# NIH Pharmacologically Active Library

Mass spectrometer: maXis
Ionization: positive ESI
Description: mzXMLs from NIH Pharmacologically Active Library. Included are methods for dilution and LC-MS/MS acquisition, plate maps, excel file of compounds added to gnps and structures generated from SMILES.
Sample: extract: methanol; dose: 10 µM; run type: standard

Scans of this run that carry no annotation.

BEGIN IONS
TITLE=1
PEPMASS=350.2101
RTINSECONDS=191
99.050 24
102.092 33
123.116 37
132.879 23
143.096 65
145.051 59
156.095 23
178.984 23
202.107 100
203.117 31
209.120 27
216.120 33
324.221 24
326.659 26
END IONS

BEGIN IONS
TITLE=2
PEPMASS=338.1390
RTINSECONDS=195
131.076 100
131.098 34
142.975 37
144.082 39
150.031 33
160.079 55
161.085 33
174.090 58
176.048 45
177.063 33
190.074 34
192.051 51
277.036 36
281.072 39
END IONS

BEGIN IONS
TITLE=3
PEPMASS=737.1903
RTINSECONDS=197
217.133 27
291.219 21
294.762 20
304.153 18
311.029 31
329.035 63
332.037 19
341.037 27
398.751 18
400.057 74
401.059 27
402.056 100
403.068 33
498.994 18
END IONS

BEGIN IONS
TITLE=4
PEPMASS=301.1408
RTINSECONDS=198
95.088 29
120.057 63
122.056 72
145.051 29
159.062 40
180.079 41
198.038 100
199.038 65
202.107 76
216.117 27
228.124 26
239.074 59
245.159 30
256.073 25
END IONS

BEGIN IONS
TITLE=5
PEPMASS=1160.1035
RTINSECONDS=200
129.053 7
194.988 8
202.080 7
228.225 8
236.109 7
239.090 100
239.861 7
240.090 20
240.115 7
241.070 8
241.099 7
389.140 8
944.689 8
1143.013 10
END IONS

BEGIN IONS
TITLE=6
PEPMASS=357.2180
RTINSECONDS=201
97.066 22
102.095 26
122.064 32
123.117 41
143.094 54
145.048 41
156.102 25
159.069 61
176.093 30
194.952 21
202.108 57
203.097 23
216.126 100
324.214 23
END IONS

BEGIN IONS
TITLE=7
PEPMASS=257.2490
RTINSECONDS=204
72.976 13
115.050 14
117.069 17
134.968 16
143.087 19
161.138 14
162.128 64
163.135 14
169.827 16
171.056 14
178.933 18
198.133 14
240.167 15
242.190 100
END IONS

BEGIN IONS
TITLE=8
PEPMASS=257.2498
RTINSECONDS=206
77.922 33
98.069 27
101.954 34
103.053 29
110.979 38
115.966 31
147.830 36
162.128 28
165.047 40
166.056 29
174.126 27
185.117 30
229.107 44
242.188 100
END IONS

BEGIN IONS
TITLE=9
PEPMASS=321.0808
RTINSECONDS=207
167.072 100
168.075 14
170.964 13
194.094 17
194.115 12
229.942 10
244.989 15
245.994 16
246.987 14
274.023 63
275.027 27
276.019 64
277.028 21
296.898 10
END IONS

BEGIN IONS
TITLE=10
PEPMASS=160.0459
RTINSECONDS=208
56.951 71
89.037 90
90.113 63
101.950 82
126.052 100
139.054 88
144.079 67
156.083 84
158.096 67
END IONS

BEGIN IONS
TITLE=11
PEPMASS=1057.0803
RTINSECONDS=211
136.071 100
249.283 25
285.000 37
408.841 29
448.054 28
656.814 25
687.879 39
789.778 37
866.775 40
935.178 35
943.979 57
944.046 51
945.921 28
973.524 26
END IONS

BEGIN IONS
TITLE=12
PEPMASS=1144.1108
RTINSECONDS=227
134.830 29
221.108 25
223.096 100
227.186 20
298.028 29
476.777 19
508.701 25
647.670 22
786.682 25
804.777 25
835.019 24
944.008 34
945.004 26
945.963 20
END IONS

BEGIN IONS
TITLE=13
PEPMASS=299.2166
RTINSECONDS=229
59.953 28
66.981 26
103.060 35
128.121 26
168.085 26
169.099 30
183.105 29
184.112 100
185.121 46
197.036 26
198.038 28
198.136 32
212.146 63
255.200 30
END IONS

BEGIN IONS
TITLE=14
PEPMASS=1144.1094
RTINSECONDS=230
135.008 27
189.048 28
202.995 23
223.096 100
224.100 38
238.056 26
253.131 33
663.385 25
703.808 23
794.461 33
826.638 23
907.582 31
944.001 44
946.459 24
END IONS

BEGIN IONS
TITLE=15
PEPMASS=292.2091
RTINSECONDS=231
124.119 9
127.055 7
128.063 50
129.071 100
130.075 17
131.079 7
136.104 8
160.084 9
166.077 7
175.041 7
178.081 8
179.087 7
181.100 10
292.208 12
END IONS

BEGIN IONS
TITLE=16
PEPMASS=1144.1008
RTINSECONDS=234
104.049 11
223.053 17
223.094 100
224.102 14
508.535 12
516.488 11
695.669 12
779.798 13
852.049 15
876.724 14
908.080 12
944.001 21
953.981 12
1032.542 13
END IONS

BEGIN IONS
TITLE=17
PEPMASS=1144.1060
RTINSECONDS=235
133.983 24
184.184 20
190.974 20
198.214 18
223.095 100
224.093 21
241.108 21
354.858 24
448.349 20
718.094 24
774.671 21
944.000 54
976.264 24
999.761 20
END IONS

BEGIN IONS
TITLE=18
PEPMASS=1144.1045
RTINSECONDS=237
133.992 53
190.040 36
223.093 100
400.087 44
707.037 50
707.302 42
753.643 49
819.882 45
824.711 78
895.724 36
938.113 37
943.985 37
944.978 36
1133.097 36
END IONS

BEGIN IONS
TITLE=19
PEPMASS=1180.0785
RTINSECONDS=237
107.967 28
154.097 22
227.060 23
259.052 100
260.056 26
313.274 45
549.190 23
608.740 21
650.687 31
662.595 23
716.697 27
802.035 31
891.197 20
943.996 51
END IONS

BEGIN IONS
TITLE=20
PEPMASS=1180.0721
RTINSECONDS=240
133.861 12
143.958 14
239.914 14
256.203 12
259.057 100
260.058 21
261.063 26
338.949 15
361.159 12
493.439 16
499.710 13
514.870 13
944.012 19
1077.697 14
END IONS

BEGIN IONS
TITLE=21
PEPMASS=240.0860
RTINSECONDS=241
149.014 21
154.063 32
162.039 35
177.072 19
193.089 24
198.037 100
199.046 19
206.094 35
207.101 24
208.108 30
224.052 33
225.062 25
238.077 18
240.086 24
END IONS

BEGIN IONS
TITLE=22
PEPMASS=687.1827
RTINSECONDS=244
179.072 27
259.130 81
276.157 100
277.149 22
334.114 36
341.067 31
392.055 26
394.056 30
520.762 25
550.712 25
571.083 22
629.269 25
670.159 29
685.196 23
END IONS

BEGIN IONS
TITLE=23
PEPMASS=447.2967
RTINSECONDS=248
132.987 12
150.968 11
197.039 12
201.032 16
202.117 12
221.093 12
223.910 13
253.981 13
296.912 22
317.963 13
339.224 14
360.244 17
425.253 13
447.290 100
END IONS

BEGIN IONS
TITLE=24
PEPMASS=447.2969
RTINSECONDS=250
156.140 13
185.095 14
202.105 16
209.094 12
251.099 16
272.280 13
282.118 14
282.907 13
287.141 16
291.148 11
291.872 15
294.062 16
322.089 14
447.292 100
END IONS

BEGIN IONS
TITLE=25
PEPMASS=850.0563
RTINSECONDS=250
274.149 21
331.041 26
340.196 27
347.077 21
380.823 21
501.014 26
540.711 26
560.625 24
675.967 27
698.312 26
703.829 21
808.001 100
808.045 66
808.213 21
END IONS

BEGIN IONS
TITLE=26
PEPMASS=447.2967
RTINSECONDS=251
83.084 26
192.045 16
194.139 31
236.006 20
240.889 16
259.129 15
271.296 20
282.974 21
325.886 15
331.168 16
342.266 27
385.255 21
445.786 3
447.293 100
END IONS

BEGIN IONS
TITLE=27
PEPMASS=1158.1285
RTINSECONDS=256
88.052 33
110.046 30
112.072 31
157.081 29
232.818 26
237.110 100
238.109 28
241.074 28
301.166 25
491.014 26
636.996 30
858.019 25
943.980 43
1155.259 23
END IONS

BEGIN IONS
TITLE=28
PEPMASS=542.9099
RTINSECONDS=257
72.009 15
95.123 14
105.984 16
111.051 14
200.927 14
201.944 22
213.937 27
277.815 15
291.039 19
302.917 100
303.922 23
304.917 100
424.465 13
467.174 16
END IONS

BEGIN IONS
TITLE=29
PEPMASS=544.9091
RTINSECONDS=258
82.053 11
140.141 13
183.927 19
195.884 11
201.942 26
203.943 17
210.925 11
211.939 51
269.960 11
302.917 100
303.919 33
304.915 68
305.918 20
390.956 13
END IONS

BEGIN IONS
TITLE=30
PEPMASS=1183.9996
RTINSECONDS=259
142.984 68
143.986 21
144.984 19
162.993 21
194.966 17
237.101 20
262.977 100
264.064 19
264.965 19
314.042 21
335.200 17
578.867 20
735.758 23
903.952 20
END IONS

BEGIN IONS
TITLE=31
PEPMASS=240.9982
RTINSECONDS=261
88.019 5
119.993 100
121.991 20
140.986 11
159.953 36
164.082 19
177.957 17
181.064 29
183.089 19
210.923 20
224.193 18
239.135 14
END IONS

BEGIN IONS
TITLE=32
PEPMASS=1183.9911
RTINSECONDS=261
142.982 53
143.989 25
262.124 25
262.977 100
263.988 20
264.975 67
469.207 22
594.995 29
613.867 22
650.601 24
746.220 22
769.594 25
839.708 21
847.361 22
END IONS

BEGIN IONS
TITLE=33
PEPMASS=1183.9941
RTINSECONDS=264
117.124 19
129.982 19
132.987 22
142.983 100
144.984 23
218.785 25
245.255 28
262.983 87
264.972 34
265.979 16
277.922 23
606.032 23
633.881 16
843.981 21
END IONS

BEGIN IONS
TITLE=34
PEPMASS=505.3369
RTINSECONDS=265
64.918 3
69.925 5
142.985 53
143.986 4
144.980 8
160.990 3
262.733 4
262.978 44
263.984 19
264.974 12
265.976 5
266.970 4
439.142 3
505.334 100
END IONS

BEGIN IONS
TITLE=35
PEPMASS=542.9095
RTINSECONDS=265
88.022 17
101.892 6
184.944 6
201.938 18
202.944 7
203.943 9
211.937 15
213.934 9
226.972 7
302.919 100
303.918 13
304.916 68
305.915 9
306.898 8
END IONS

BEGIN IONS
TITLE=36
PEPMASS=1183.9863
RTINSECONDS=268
127.087 20
142.985 23
144.977 18
244.094 21
262.977 100
263.973 19
264.977 30
267.161 19
538.681 22
579.207 21
824.151 20
938.309 24
966.458 48
1062.540 23
END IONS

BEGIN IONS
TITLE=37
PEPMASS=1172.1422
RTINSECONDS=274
250.174 23
251.127 100
252.134 26
432.847 14
538.732 17
557.820 14
664.006 13
700.107 14
738.169 13
792.880 22
852.880 17
943.979 29
944.029 14
968.284 14
END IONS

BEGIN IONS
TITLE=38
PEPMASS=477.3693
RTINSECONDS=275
65.095 7
144.924 8
180.922 6
246.023 8
249.161 6
250.177 100
250.822 8
251.124 20
251.183 20
252.186 8
309.135 7
314.791 9
363.948 8
474.221 7
END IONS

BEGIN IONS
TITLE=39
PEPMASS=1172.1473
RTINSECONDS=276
84.939 19
107.964 17
217.090 16
251.124 100
252.129 65
253.128 17
500.351 17
708.929 17
742.675 15
834.503 16
878.511 17
943.958 21
944.001 20
944.996 16
END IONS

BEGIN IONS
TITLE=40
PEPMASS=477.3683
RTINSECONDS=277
96.084 9
113.988 10
160.074 11
225.076 8
237.145 10
238.990 9
250.177 100
251.125 10
251.182 53
252.184 10
272.169 9
331.223 9
336.116 10
415.862 10
END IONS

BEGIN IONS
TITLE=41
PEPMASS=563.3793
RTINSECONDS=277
161.005 14
170.911 13
176.157 15
243.125 12
272.987 16
281.206 12
287.863 12
369.203 14
428.910 17
502.285 11
506.321 12
548.701 11
561.078 12
563.375 100
END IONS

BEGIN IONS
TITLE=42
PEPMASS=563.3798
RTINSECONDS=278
129.143 7
199.070 7
256.929 8
312.925 7
387.246 7
397.913 7
424.962 8
456.256 8
475.791 8
477.412 8
481.718 9
488.341 8
507.490 8
563.376 100
END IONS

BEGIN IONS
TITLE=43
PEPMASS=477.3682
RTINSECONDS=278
105.015 9
154.184 10
164.013 7
198.988 7
212.951 11
219.952 10
239.883 10
250.178 100
251.187 20
261.888 8
286.224 8
297.073 8
303.017 8
475.301 19
END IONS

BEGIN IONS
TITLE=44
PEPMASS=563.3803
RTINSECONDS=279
184.162 3
186.914 3
278.157 3
305.259 3
336.210 3
397.465 3
415.951 3
424.855 3
432.288 3
439.368 3
466.460 3
487.374 3
500.154 3
563.374 100
END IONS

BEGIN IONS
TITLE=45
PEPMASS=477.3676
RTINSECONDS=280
157.833 10
175.017 12
250.132 10
250.177 100
251.175 24
253.116 9
256.161 9
258.124 10
284.148 12
285.145 9
302.927 8
356.931 8
371.232 10
429.282 11
END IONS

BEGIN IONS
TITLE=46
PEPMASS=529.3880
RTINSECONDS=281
123.117 22
124.109 19
140.143 100
192.979 20
222.139 18
248.140 27
250.173 26
261.135 21
301.094 19
341.251 21
342.264 30
387.054 19
397.258 20
485.372 20
END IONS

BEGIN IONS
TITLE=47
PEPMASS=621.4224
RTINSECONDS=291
215.956 95
220.939 59
233.119 57
242.917 59
341.250 62
356.980 63
367.785 73
401.849 100
417.873 57
438.838 62
445.253 59
455.151 65
486.289 63
511.308 63
END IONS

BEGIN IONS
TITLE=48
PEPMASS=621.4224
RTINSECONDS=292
127.968 7
155.075 7
188.955 6
220.945 7
262.146 6
282.081 7
323.229 7
328.099 6
360.372 7
392.894 8
446.286 7
466.868 8
514.364 6
621.415 100
END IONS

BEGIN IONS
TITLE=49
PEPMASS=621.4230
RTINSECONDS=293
256.987 3
274.033 3
277.099 3
280.882 3
286.794 3
295.203 3
295.942 3
309.957 3
339.847 3
435.796 3
483.738 3
577.608 3
583.449 3
621.415 100
END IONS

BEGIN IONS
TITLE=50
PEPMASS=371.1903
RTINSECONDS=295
111.051 29
155.057 23
167.071 24
172.102 26
183.080 26
192.051 24
193.066 31
197.107 33
200.992 22
209.086 36
220.035 21
303.125 100
345.111 27
371.192 52
END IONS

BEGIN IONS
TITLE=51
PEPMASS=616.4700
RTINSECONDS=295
133.063 75
159.141 86
221.137 84
254.146 90
282.195 82
297.072 90
298.213 78
364.008 100
415.062 69
416.150 69
436.939 90
452.806 71
499.897 88
614.819 69
END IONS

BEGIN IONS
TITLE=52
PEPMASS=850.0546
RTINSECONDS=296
164.031 27
248.103 23
314.180 24
330.936 23
382.226 19
452.959 24
471.957 17
502.735 19
503.146 18
509.029 18
510.080 20
588.020 27
628.201 23
807.997 100
END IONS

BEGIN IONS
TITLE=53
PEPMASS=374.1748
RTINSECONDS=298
158.098 41
171.103 44
178.055 46
196.065 47
210.076 100
236.081 63
240.120 45
252.113 47
266.060 45
269.096 91
281.082 89
282.095 52
284.080 42
299.101 43
END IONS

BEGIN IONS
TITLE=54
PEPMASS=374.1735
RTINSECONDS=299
81.910 27
150.055 37
178.054 36
208.084 35
210.075 100
211.117 41
224.089 27
236.080 32
264.076 36
265.087 37
269.092 35
270.123 34
282.091 54
296.100 36
END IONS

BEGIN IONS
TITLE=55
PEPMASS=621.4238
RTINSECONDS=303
153.130 38
289.964 30
308.026 30
346.750 29
360.262 29
361.204 31
372.894 31
382.249 32
524.784 30
586.269 30
619.371 31
619.405 100
619.526 32
621.421 92
END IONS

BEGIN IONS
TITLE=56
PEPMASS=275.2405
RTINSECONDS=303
95.087 38
105.071 67
107.085 27
119.085 49
121.101 51
133.102 49
135.117 44
147.117 100
149.136 27
161.134 87
175.148 56
187.151 19
203.179 33
257.229 29
END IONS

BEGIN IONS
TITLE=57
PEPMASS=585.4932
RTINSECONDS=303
107.085 8
109.102 9
121.100 10
135.119 22
147.117 26
148.122 9
149.134 21
161.133 25
175.148 23
201.164 8
203.180 12
257.226 100
258.230 23
275.236 15
END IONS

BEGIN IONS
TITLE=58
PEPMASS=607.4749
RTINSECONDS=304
107.970 11
182.997 13
231.224 11
254.082 13
272.924 10
298.217 11
307.143 12
315.158 13
315.228 100
316.234 24
333.236 58
334.242 16
349.934 11
431.204 11
END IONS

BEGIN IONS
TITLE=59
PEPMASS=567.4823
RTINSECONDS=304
107.084 19
109.099 19
121.101 26
133.104 32
135.118 23
147.117 24
149.133 17
161.133 39
162.137 17
163.146 21
201.163 23
257.225 100
258.228 36
275.240 23
END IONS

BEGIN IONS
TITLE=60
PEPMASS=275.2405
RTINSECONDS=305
105.070 60
106.069 38
109.101 44
119.085 73
131.084 34
133.102 60
135.118 46
147.117 69
161.134 100
163.147 52
175.149 43
189.163 50
203.182 61
258.228 55
END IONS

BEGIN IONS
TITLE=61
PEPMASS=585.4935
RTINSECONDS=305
107.087 14
109.101 14
135.116 26
147.117 36
148.121 9
149.135 10
161.133 20
163.149 13
175.147 21
203.179 18
257.227 100
258.227 14
259.238 11
275.241 33
END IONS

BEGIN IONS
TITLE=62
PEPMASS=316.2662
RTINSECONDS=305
105.072 51
107.084 51
132.939 34
135.114 85
147.114 100
148.123 48
149.134 38
161.136 52
175.150 55
203.179 44
229.255 35
257.225 45
275.238 55
302.130 34
END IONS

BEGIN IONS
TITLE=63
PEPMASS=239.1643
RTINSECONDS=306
96.880 43
106.918 40
121.950 33
140.054 41
156.083 32
169.107 41
170.097 28
171.106 100
184.115 29
188.790 29
204.062 39
210.097 30
214.050 39
228.896 29
END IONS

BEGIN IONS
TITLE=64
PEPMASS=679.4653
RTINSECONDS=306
275.792 6
297.073 6
321.157 5
335.769 7
390.268 7
398.802 6
419.815 7
438.863 6
443.842 6
470.155 6
481.106 6
490.785 5
609.122 6
679.462 100
END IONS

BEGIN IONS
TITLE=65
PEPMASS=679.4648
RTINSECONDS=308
141.094 3
146.818 4
175.075 3
213.118 3
265.096 4
331.211 4
347.425 3
370.845 4
380.853 4
587.417 3
607.390 4
632.844 4
676.785 5
679.459 100
END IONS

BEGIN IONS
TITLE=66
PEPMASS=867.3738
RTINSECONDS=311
251.030 5
326.911 5
356.202 6
358.353 6
382.062 6
437.188 6
450.319 6
452.758 6
453.167 100
454.168 18
455.167 13
456.154 8
636.594 5
692.344 6
END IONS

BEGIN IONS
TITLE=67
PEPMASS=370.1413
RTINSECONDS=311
192.070 13
196.099 47
227.084 13
238.073 14
241.094 13
248.056 13
252.079 18
268.071 18
284.101 19
285.083 17
296.063 16
310.081 12
328.092 100
329.098 37
END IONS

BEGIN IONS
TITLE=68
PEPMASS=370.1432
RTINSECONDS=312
196.098 27
213.074 12
227.076 14
239.080 15
240.084 15
252.076 22
266.069 17
278.057 13
284.104 14
296.067 19
298.057 14
310.079 18
328.092 100
329.092 21
END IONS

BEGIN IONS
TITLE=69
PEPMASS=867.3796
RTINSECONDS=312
244.912 4
344.320 5
387.328 4
430.171 5
436.822 4
437.187 12
452.035 4
452.941 4
453.169 100
454.168 25
455.167 10
456.153 10
475.066 5
538.237 4
END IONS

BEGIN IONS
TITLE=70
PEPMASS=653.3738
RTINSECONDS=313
85.864 12
162.934 10
261.969 10
303.120 10
328.081 15
347.974 9
393.163 9
410.045 9
417.722 14
434.442 11
437.194 100
438.193 25
468.797 10
651.407 10
END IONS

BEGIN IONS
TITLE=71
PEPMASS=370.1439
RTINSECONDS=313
169.079 16
181.073 14
196.100 42
208.087 23
239.081 40
240.084 14
248.060 16
252.077 18
266.069 15
268.073 14
296.067 17
310.080 19
328.092 100
329.096 17
END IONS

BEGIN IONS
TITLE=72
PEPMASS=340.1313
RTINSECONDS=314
140.050 41
181.076 74
195.086 29
207.078 36
208.086 100
209.093 36
210.103 39
224.084 54
227.082 34
239.080 35
240.089 32
250.072 38
254.091 75
280.067 35
END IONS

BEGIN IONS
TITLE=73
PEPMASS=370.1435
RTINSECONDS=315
140.049 15
154.067 16
181.076 22
194.078 20
207.079 21
208.087 100
209.094 21
224.081 20
227.083 16
236.082 39
250.073 20
253.085 17
254.095 38
280.072 25
END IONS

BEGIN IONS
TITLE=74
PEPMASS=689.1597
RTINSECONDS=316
293.088 4
320.064 3
351.985 4
352.091 14
354.098 3
394.136 100
395.140 21
396.142 5
412.145 4
END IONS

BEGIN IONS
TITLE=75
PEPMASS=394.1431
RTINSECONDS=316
126.019 18
178.053 17
203.064 11
210.075 100
211.082 22
252.123 13
279.071 14
293.077 23
307.090 23
308.106 14
309.088 15
322.092 11
352.089 28
354.082 11
END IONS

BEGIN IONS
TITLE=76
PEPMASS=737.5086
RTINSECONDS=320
107.962 11
180.951 10
311.066 9
314.851 7
379.208 9
385.169 10
386.362 11
401.299 8
454.175 8
458.171 8
550.600 8
603.067 9
653.477 10
737.501 100
END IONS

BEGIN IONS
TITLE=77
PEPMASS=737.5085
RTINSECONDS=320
214.968 6
219.276 6
254.066 7
290.853 5
301.062 7
335.962 6
437.205 6
445.354 6
467.966 5
477.825 6
570.265 5
714.195 6
721.324 7
737.502 100
END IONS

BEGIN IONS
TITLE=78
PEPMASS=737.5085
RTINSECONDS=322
231.139 3
250.793 4
305.155 4
399.781 3
424.428 3
429.276 3
437.196 7
438.203 5
506.750 4
526.386 4
530.137 3
588.715 3
677.463 4
737.503 100
END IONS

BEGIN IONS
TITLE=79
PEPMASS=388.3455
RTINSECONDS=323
95.083 100
106.972 45
121.105 48
125.095 54
147.117 51
157.121 41
161.014 56
185.074 40
207.150 44
253.058 59
281.981 44
320.106 56
343.264 61
359.242 48
END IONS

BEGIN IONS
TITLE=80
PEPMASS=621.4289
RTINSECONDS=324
157.021 43
188.099 57
215.050 38
251.014 47
266.989 54
282.328 56
341.228 41
343.135 44
420.121 43
448.218 45
486.811 43
587.841 40
619.381 38
621.426 100
END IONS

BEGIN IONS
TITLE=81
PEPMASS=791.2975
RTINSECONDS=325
133.990 35
156.066 100
157.084 24
201.119 21
243.935 20
254.930 22
301.062 28
318.104 20
323.140 21
343.117 21
424.781 24
514.129 22
569.053 25
592.657 20
END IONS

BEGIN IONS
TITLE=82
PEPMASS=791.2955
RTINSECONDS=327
156.065 100
173.024 42
177.056 37
226.945 35
273.039 51
332.901 46
409.187 40
442.146 30
453.831 33
491.888 47
517.135 38
598.919 49
612.384 42
621.107 33
END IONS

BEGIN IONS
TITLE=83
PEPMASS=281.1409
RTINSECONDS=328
103.058 45
105.074 40
106.076 39
133.065 100
134.068 30
135.123 39
168.065 32
177.056 23
185.117 28
205.900 42
211.122 31
236.116 29
252.135 35
270.978 23
END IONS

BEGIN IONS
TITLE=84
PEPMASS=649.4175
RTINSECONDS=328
132.989 75
205.096 67
241.019 64
275.191 70
292.178 83
296.895 100
341.247 69
395.914 63
458.081 72
487.286 64
492.541 63
509.595 100
603.396 100
604.410 69
END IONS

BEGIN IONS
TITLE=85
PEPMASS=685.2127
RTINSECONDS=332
129.057 23
165.966 23
178.002 25
242.052 25
298.037 22
300.103 23
307.754 28
353.152 34
354.100 100
355.095 47
356.094 61
465.248 29
567.327 26
567.588 30
END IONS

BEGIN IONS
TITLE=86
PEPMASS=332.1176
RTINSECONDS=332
105.046 29
123.046 56
126.057 25
152.080 28
154.016 100
163.089 25
164.896 35
167.022 23
167.071 28
204.051 24
220.114 30
233.013 26
276.046 32
278.044 25
END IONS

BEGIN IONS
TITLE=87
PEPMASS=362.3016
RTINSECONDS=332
102.093 62
123.118 31
140.988 24
145.042 28
162.074 35
202.110 33
214.919 27
283.265 100
284.254 27
285.276 28
317.132 30
324.214 28
340.320 42
343.261 45
END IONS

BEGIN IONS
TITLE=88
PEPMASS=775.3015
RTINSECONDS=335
101.068 20
186.078 28
196.090 28
210.090 21
226.099 65
227.101 31
242.094 28
269.084 44
270.085 100
271.097 42
314.073 32
356.124 92
357.115 34
411.179 23
END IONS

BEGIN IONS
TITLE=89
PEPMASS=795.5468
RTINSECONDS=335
164.031 15
244.057 15
265.074 14
271.116 16
279.064 17
320.103 16
340.887 15
353.084 16
366.195 15
380.128 15
392.125 15
408.139 15
424.154 21
795.539 100
END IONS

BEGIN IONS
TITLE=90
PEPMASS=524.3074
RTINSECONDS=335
112.146 24
134.094 32
159.049 29
168.073 23
176.947 25
192.100 100
196.077 23
205.187 23
220.091 23
243.187 31
251.112 25
372.080 26
411.502 27
524.304 77
END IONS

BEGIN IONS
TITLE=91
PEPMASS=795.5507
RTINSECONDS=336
132.962 25
138.031 29
227.090 25
282.085 25
295.128 39
305.080 26
324.093 42
350.109 28
410.132 57
411.135 29
452.146 25
501.139 26
513.137 25
795.546 100
END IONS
